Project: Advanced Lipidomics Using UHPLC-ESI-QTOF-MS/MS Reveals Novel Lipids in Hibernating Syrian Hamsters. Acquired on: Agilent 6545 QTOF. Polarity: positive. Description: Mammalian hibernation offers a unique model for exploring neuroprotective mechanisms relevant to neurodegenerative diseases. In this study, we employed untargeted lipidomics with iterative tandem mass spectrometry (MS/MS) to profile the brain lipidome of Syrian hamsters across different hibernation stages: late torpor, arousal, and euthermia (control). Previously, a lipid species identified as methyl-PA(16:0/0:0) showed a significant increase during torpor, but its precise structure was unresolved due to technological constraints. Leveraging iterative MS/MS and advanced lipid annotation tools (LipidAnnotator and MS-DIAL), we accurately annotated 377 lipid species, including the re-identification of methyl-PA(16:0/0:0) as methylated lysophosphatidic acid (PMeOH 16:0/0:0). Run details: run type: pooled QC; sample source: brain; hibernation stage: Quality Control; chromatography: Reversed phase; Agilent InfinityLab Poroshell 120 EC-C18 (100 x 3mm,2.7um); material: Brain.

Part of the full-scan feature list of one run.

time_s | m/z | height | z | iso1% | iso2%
483 | 805.617 | 4.3e3 | 1 | 43 | -
483 | 724.569 | 3.8e3 | 1 | 46 | -
483 | 761.640 | 2.6e3 | - | - | -
483 | 972.433 | 1.8e3 | - | - | -
483 | 826.476 | 1.7e3 | - | - | -
483 | 824.480 | 1.1e3 | - | - | -
483 | 643.529 | 1.0e3 | - | - | -
483 | 968.497 | 7.7e2 | - | - | -
483 | 800.461 | 7.6e2 | - | - | -
483 | 641.549 | 7.5e2 | - | - | -
484 | 739.571 | 3.1e3 | - | - | -
484 | 702.587 | 2.0e3 | 1 | 49 | -
484 | 867.494 | 1.7e3 | 1 | 47 | -
484 | 852.622 | 1.6e3 | 1 | 61 | -
484 | 842.568 | 1.2e3 | - | - | -
484 | 892.484 | 1.1e3 | - | - | -
486 | 756.634 | 5.5e3 | 1 | 53 | -
486 | 798.645 | 2.4e3 | 1 | 58 | -
486 | 876.622 | 2.3e3 | 1 | 54 | -
486 | 738.624 | 1.5e3 | 1 | 48 | -
486 | 880.554 | 1.3e3 | - | - | -
486 | 781.634 | 1.2e3 | - | - | -
486 | 898.627 | 1.1e3 | 1 | 50 | -
486 | 701.580 | 8.5e2 | - | - | -
488 | 505.387 | 2.3e3 | - | - | -
488 | 140.126 | 1.1e3 | - | - | -
489 | 846.642 | 1.7e3 | 1 | 55 | -
489 | 807.652 | 1.3e3 | - | - | -
489 | 845.493 | 9.0e2 | 1 | 64 | -
490 | 782.649 | 4.6e3 | 1 | 58 | -
490 | 824.660 | 3.0e3 | 1 | 52 | 23
490 | 862.606 | 1.3e3 | 1 | 49 | -
490 | 764.638 | 1.1e3 | - | - | -
490 | 948.580 | 1.1e3 | 1 | 64 | -
491 | 823.512 | 2.7e3 | 1 | 67 | 26
491 | 906.570 | 1.3e3 | 1 | 47 | -
491 | 686.555 | 8.9e2 | - | - | -
492 | 423.336 | 4.8e3 | 1 | 28 | -
492 | 802.606 | 1.2e3 | 1 | 52 | -
492 | 172.115 | 9.6e2 | - | - | -
493 | 409.320 | 5.8e3 | 1 | 24 | 12
493 | 878.637 | 5.2e3 | 1 | 55 | 17
493 | 831.632 | 1.4e3 | 1 | 67 | -
493 | 603.534 | 1.4e3 | 1 | 47 | -
493 | 908.493 | 1.1e3 | 1 | 51 | -
493 | 384.295 | 9.9e2 | - | - | -
493 | 765.586 | 9.6e2 | - | - | -
494 | 395.305 | 6.0e3 | - | - | -
494 | 429.289 | 4.6e3 | - | - | -
494 | 457.321 | 3.7e3 | - | - | -
494 | 998.449 | 2.4e3 | 1 | 56 | 28
494 | 437.352 | 2.3e3 | - | - | -
494 | 852.490 | 2.2e3 | 1 | 45 | -
494 | 890.638 | 1.9e3 | 1 | 53 | -
494 | 804.492 | 1.6e3 | 1 | 44 | -
494 | 415.274 | 1.5e3 | - | - | -
494 | 776.579 | 1.2e3 | - | - | -
494 | 895.479 | 1.2e3 | 1 | 52 | -
494 | 918.499 | 1.1e3 | 1 | 56 | -
494 | 888.568 | 8.6e2 | - | - | -
494 | 1554.053 | 8.4e2 | 1 | 117 | 58
494 | 571.430 | 8.4e2 | - | - | -
494 | 129.110 | 8.3e2 | - | - | -
494 | 687.550 | 8.1e2 | - | - | -
494 | 868.462 | 8.0e2 | - | - | -
495 | 443.305 | 4.9e3 | - | - | -
495 | 848.627 | 3.8e3 | 1 | 53 | -
495 | 892.504 | 3.5e3 | 1 | 59 | -
495 | 1532.065 | 2.0e3 | 1 | 95 | 64
495 | 850.496 | 1.3e3 | 1 | 49 | -
495 | 339.289 | 1.1e3 | - | - | -
495 | 737.513 | 9.7e2 | - | - | -
495 | 196.181 | 9.2e2 | - | - | -
495 | 736.528 | 8.2e2 | - | - | -
495 | 1576.033 | 8.1e2 | 1 | 73 | -
496 | 835.598 | 7.6e3 | 1 | 60 | 20
496 | 855.633 | 2.7e3 | 1 | 59 | 21
496 | 816.555 | 2.4e3 | 1 | 55 | 29
496 | 761.507 | 1.7e3 | - | - | -
496 | 627.533 | 1.4e3 | 1 | 42 | -
496 | 814.606 | 1.4e3 | 1 | 60 | -
497 | 725.517 | 7.4e3 | 1 | 41 | 11
497 | 756.554 | 6.3e3 | 1 | 52 | -
497 | 731.605 | 2.9e3 | 1 | 50 | 22
497 | 772.639 | 1.4e3 | - | - | -
497 | 445.377 | 1.2e3 | - | - | -
497 | 713.563 | 1.2e3 | - | - | -
497 | 800.520 | 9.9e2 | 1 | 58 | -
497 | 333.334 | 9.7e2 | - | - | -
498 | 778.538 | 3.7e3 | 1 | 60 | -
498 | 954.605 | 1.2e3 | 1 | 68 | -
498 | 714.584 | 8.4e2 | 1 | 52 | -
498 | 838.606 | 8.0e2 | - | - | -
498 | 694.618 | 7.6e2 | - | - | -
499 | 608.572 | 4.0e3 | 1 | 45 | 13
499 | 736.569 | 1.3e3 | 1 | 57 | -
499 | 213.009 | 1.0e3 | - | - | -
499 | 388.317 | 1.0e3 | - | - | -
499 | 842.567 | 8.8e2 | 1 | 69 | -
500 | 550.519 | 9.6e2 | - | - | -
501 | 105.029 | 1.3e3 | - | - | -
501 | 241.003 | 1.2e3 | - | - | -
501 | 572.502 | 7.6e2 | - | - | -
502 | 577.519 | 3.0e3 | 1 | 45 | -
502 | 774.645 | 8.5e2 | 1 | 59 | -
503 | 128.954 | 3.8e3 | - | - | -
503 | 629.549 | 2.3e3 | 1 | 65 | -
503 | 190.942 | 1.6e3 | - | - | -
503 | 167.154 | 1.2e3 | - | - | -
503 | 703.530 | 9.4e2 | - | - | -
503 | 911.561 | 9.3e2 | 1 | 71 | -
504 | 579.534 | 2.9e3 | 1 | 40 | -
504 | 435.266 | 1.1e3 | - | - | -
504 | 188.968 | 8.1e2 | - | - | -
505 | 309.227 | 8.8e2 | - | - | -
505 | 506.391 | 8.6e2 | - | - | -
506 | 792.553 | 3.3e3 | 1 | 51 | -
506 | 110.097 | 2.6e3 | - | - | -
506 | 850.558 | 2.3e3 | 1 | 58 | -
506 | 106.966 | 1.3e3 | - | - | -
506 | 924.586 | 9.3e2 | - | - | -
506 | 171.156 | 7.8e2 | - | - | -
507 | 692.559 | 3.3e3 | 1 | 47 | 14
507 | 394.352 | 2.7e3 | - | - | -
507 | 195.122 | 2.6e3 | - | - | -
507 | 800.660 | 2.2e3 | 1 | 59 | -
508 | 791.543 | 3.1e3 | - | - | -
508 | 369.384 | 1.6e3 | - | - | -
508 | 822.641 | 8.6e2 | 1 | 62 | -
508 | 872.543 | 8.2e2 | - | - | -
509 | 283.175 | 1.9e3 | - | - | -
509 | 655.566 | 1.7e3 | 1 | 37 | -
509 | 743.604 | 1.4e3 | - | - | -
509 | 178.132 | 8.0e2 | - | - | -
510 | 828.622 | 5.0e3 | 1 | 61 | -
510 | 764.521 | 4.4e3 | 1 | 47 | -
510 | 809.668 | 2.5e3 | 1 | 38 | -
510 | 719.592 | 2.5e3 | 1 | 60 | -
510 | 716.555 | 1.5e3 | 1 | 56 | -
510 | 300.202 | 1.5e3 | - | - | -
510 | 888.623 | 1.3e3 | 1 | 50 | -
510 | 787.502 | 1.1e3 | - | - | -
510 | 175.119 | 1.1e3 | - | - | -
510 | 790.654 | 1.1e3 | - | - | -
510 | 419.275 | 8.3e2 | - | - | -
511 | 854.636 | 3.9e3 | - | - | -
511 | 852.623 | 3.1e3 | 1 | 54 | -
511 | 800.592 | 2.7e3 | 1 | 51 | -
511 | 874.643 | 2.5e3 | 1 | 60 | -
511 | 906.668 | 1.8e3 | 1 | 54 | -
511 | 972.493 | 9.2e2 | 1 | 64 | -
511 | 130.086 | 7.8e2 | - | - | -
512 | 423.336 | 6.4e3 | - | - | -
512 | 817.613 | 4.3e3 | - | - | -
512 | 786.654 | 2.7e3 | - | - | -
512 | 834.481 | 2.5e3 | - | - | -
512 | 774.586 | 2.5e3 | - | - | -
512 | 846.600 | 1.6e3 | 1 | 61 | 52
512 | 981.441 | 1.4e3 | - | - | -
512 | 401.348 | 1.3e3 | - | - | -
512 | 808.466 | 1.1e3 | - | - | -
512 | 932.587 | 1.1e3 | 1 | 87 | -
512 | 638.583 | 9.3e2 | - | - | -
512 | 833.492 | 7.7e2 | - | - | -
513 | 443.305 | 7.7e3 | 1 | 27 | -
513 | 409.320 | 7.6e3 | 1 | 29 | 11
513 | 429.289 | 6.7e3 | - | - | -
513 | 874.494 | 5.6e3 | 1 | 46 | 17
513 | 1518.027 | 1.5e3 | 1 | 81 | 45
513 | 890.481 | 1.3e3 | 1 | 44 | -
513 | 1062.441 | 8.6e2 | 1 | 67 | -
513 | 752.660 | 8.3e2 | - | - | -
513 | 471.324 | 7.6e2 | - | - | -
514 | 830.566 | 8.5e3 | 1 | 49 | -
514 | 457.321 | 4.8e3 | - | - | -
514 | 1496.045 | 3.8e3 | 1 | 103 | 53
514 | 786.494 | 2.4e3 | 1 | 64 | -
514 | 1561.991 | 1.3e3 | 1 | 107 | 56
514 | 840.621 | 1.2e3 | 1 | 62 | -
514 | 1540.011 | 1.1e3 | 1 | 121 | 60
514 | 837.595 | 1.0e3 | - | - | -
514 | 176.139 | 8.9e2 | - | - | -
515 | 850.642 | 3.1e3 | 1 | 51 | -
515 | 948.709 | 2.6e3 | 1 | 51 | -
515 | 980.438 | 2.5e3 | - | - | -
515 | 424.339 | 1.8e3 | - | - | -
515 | 856.618 | 1.6e3 | 1 | 50 | -
515 | 900.489 | 1.4e3 | - | - | -
515 | 877.470 | 1.4e3 | - | - | -
515 | 835.484 | 1.1e3 | - | - | -
515 | 850.451 | 9.2e2 | - | - | -
515 | 450.341 | 8.5e2 | - | - | -
516 | 430.382 | 5.8e3 | 1 | 20 | -
516 | 445.368 | 5.8e3 | 1 | 33 | -
516 | 912.638 | 3.7e3 | 1 | 51 | 17
516 | 822.502 | 1.1e3 | - | - | -
516 | 764.615 | 1.0e3 | - | - | -
516 | 742.600 | 1.0e3 | - | - | -
516 | 383.269 | 8.3e2 | - | - | -
517 | 800.520 | 2.8e3 | 1 | 48 | -
